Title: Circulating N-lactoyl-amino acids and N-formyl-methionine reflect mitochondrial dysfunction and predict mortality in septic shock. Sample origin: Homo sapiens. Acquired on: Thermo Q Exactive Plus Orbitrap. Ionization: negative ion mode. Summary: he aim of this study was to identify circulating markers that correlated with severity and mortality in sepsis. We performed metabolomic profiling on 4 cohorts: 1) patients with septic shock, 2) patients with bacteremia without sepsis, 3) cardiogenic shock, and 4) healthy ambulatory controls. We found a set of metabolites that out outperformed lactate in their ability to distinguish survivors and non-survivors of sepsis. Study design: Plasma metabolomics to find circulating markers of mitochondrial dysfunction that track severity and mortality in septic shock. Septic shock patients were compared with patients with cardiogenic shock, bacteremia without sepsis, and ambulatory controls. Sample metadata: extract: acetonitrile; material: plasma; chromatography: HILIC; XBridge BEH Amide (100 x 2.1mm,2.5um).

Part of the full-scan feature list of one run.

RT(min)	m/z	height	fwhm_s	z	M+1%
1.45	230.013	6.3e7	5	1	8
1.45	199.170	9.3e6	6	-	-
1.45	297.244	7.1e6	7	1	19
1.45	224.062	5.6e6	5	2	22
1.45	197.155	5.0e6	5	-	-
1.45	114.936	3.5e6	6	-	-
1.45	232.059	2.1e6	5	2	23
1.45	144.045	1.9e6	7	-	-
1.45	116.934	1.8e6	6	-	-
1.45	499.131	1.6e6	5	-	-
1.45	618.393	1.6e6	3	-	-
1.45	304.148	1.4e6	5	-	-
1.47	396.158	8.2e7	6	1	20
1.47	245.064	2.2e7	6	1	14
1.47	292.147	1.7e7	5	1	15
1.47	272.075	1.4e7	5	1	16
1.47	332.096	6.6e6	6	1	18
1.47	379.143	6.6e6	6	1	16
1.47	222.093	6.5e6	5	-	-
1.47	250.014	5.0e6	6	1	7
1.47	382.142	3.8e6	5	1	17
1.47	254.065	3.3e6	6	1	19
1.47	372.113	2.4e6	5	1	17
1.47	195.139	1.8e6	6	1	13
1.49	171.139	1.8e7	6	1	11
1.49	223.098	6.1e6	10	1	12
1.49	260.023	5.3e6	8	1	10
1.49	840.576	3.6e6	7	1	53
1.49	115.040	3.6e6	6	1	5
1.49	421.223	2.8e6	6	1	28
1.49	271.228	2.2e6	7	1	17
1.49	626.198	1.6e6	5	1	34
1.49	864.576	1.5e6	5	1	53
1.51	137.024	3.9e7	6	1	7
1.51	293.176	9.9e6	6	1	18
1.51	93.035	3.9e6	6	1	6
1.51	183.139	1.7e6	6	1	10
1.51	557.246	1.7e6	7	1	33
1.51	474.168	1.6e6	5	1	23
1.51	193.123	1.4e6	6	1	14
1.53	230.078	3.3e7	6	1	9
1.53	126.031	1.7e7	6	1	4
1.53	170.057	8.8e6	6	1	6
1.53	150.056	7.1e6	6	1	8
1.53	140.047	2.9e6	6	-	-
1.53	177.982	2.1e6	8	1	5
1.53	844.607	1.3e6	9	1	47
1.55	169.123	7.5e6	7	1	11
1.55	816.577	5.7e6	8	1	49
1.55	818.591	3.2e6	9	1	49
1.55	766.539	2.9e6	5	1	45
1.55	762.508	2.8e6	6	1	53
1.55	738.508	2.1e6	5	1	45
1.55	764.523	1.6e6	6	1	44
1.57	157.123	4.5e6	6	1	11
1.57	279.614	3.2e6	6	2	35
1.57	326.116	3.0e6	10	1	15
1.59	185.118	4.7e6	5	1	12
1.59	148.040	3.9e6	5	1	9
1.61	186.052	6.1e7	5	1	7
1.61	246.074	4.6e7	5	1	8
1.61	112.015	3.9e7	5	1	3
1.61	168.041	1.3e7	5	1	5
1.61	143.108	9.7e6	5	1	9
1.61	370.142	8.1e6	6	1	14
1.61	222.029	7.7e6	5	-	-
1.61	142.026	7.3e6	5	1	4
1.61	123.020	6.1e6	5	1	5
1.61	138.031	5.7e6	5	1	5
1.61	229.058	4.8e6	5	1	9
1.61	151.040	4.7e6	5	1	9
1.61	155.046	3.8e6	5	1	6
1.61	156.042	3.7e6	5	1	5
1.61	107.050	3.7e6	5	-	-
1.61	165.092	3.6e6	5	1	11
1.61	319.140	3.3e6	5	1	15
1.61	232.058	2.8e6	6	1	7
1.61	95.025	2.7e6	5	-	-
1.61	224.026	2.6e6	3	-	-
1.61	673.257	2.0e6	5	1	37
1.61	187.134	2.0e6	6	1	9
1.61	213.150	1.9e6	6	1	14
1.61	101.025	1.7e6	7	1	5
1.61	280.622	1.6e6	3	2	39
1.61	311.223	1.4e6	5	-	-
1.63	182.046	1.0e7	12	1	8
1.63	316.115	7.1e6	6	1	12
1.65	129.056	6.6e7	14	1	7
1.67	167.086	8.4e6	5	-	-
1.67	249.048	1.8e6	7	1	6
1.67	177.040	1.7e6	11	-	-
1.69	273.059	1.1e7	5	1	15
1.69	168.090	3.5e6	5	1	6
1.69	458.003	1.3e6	11	1	12
1.71	254.623	1.5e6	5	2	26
1.72	554.346	4.1e6	6	1	28
1.74	401.112	2.9e6	11	1	16
1.74	373.117	2.5e6	8	1	14
1.76	87.009	3.3e6	5	1	4
1.82	416.157	1.4e7	8	1	20
